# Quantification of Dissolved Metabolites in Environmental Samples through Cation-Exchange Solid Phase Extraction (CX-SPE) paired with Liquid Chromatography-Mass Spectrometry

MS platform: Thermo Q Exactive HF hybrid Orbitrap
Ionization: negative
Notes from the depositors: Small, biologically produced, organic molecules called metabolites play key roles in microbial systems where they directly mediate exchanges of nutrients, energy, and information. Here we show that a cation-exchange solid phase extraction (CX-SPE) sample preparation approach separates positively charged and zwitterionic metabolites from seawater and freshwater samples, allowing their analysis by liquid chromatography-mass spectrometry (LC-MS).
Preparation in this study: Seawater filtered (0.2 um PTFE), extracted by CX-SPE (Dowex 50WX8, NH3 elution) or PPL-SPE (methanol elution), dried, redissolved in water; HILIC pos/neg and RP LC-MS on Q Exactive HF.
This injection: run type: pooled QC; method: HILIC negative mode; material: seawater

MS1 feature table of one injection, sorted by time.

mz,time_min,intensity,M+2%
61.027,8.91,6.2e4,-
61.010,8.91,3.9e4,-
151.051,8.91,3.8e4,-
395.091,8.91,3.7e4,-
228.932,8.92,8.7e4,-
194.940,8.92,7.4e4,-
122.035,8.94,2.2e5,-
108.019,8.94,1.4e5,-
96.056,8.94,1.3e5,-
135.067,8.94,1.0e5,-
94.029,8.94,9.3e4,-
191.094,8.94,7.0e4,-
150.030,8.94,6.2e4,-
94.040,8.94,4.1e4,-
115.050,8.94,3.7e4,-
110.035,8.95,2.7e5,-
174.954,8.95,2.3e5,-
167.053,8.95,1.4e5,-
188.094,8.95,5.4e4,-
97.003,8.95,4.9e4,-
233.155,8.95,4.8e4,-
293.115,8.97,2.8e5,-
116.034,8.97,1.8e5,-
183.992,8.97,7.5e4,-
61.036,8.97,6.7e4,-
156.997,8.97,6.2e4,-
116.959,8.97,5.4e4,-
207.066,8.97,4.6e4,-
98.024,8.98,2.3e5,-
76.003,8.98,5.6e4,-
305.050,8.98,3.8e4,-
87.019,8.98,3.8e4,-
136.942,8.98,3.7e4,-
228.070,8.98,3.7e4,-
137.046,9.00,4.7e4,-
123.067,9.00,4.3e4,-
79.956,9.02,3.2e5,-
78.973,9.02,4.6e4,-
152.020,9.03,1.4e5,-
167.977,9.03,4.3e4,-
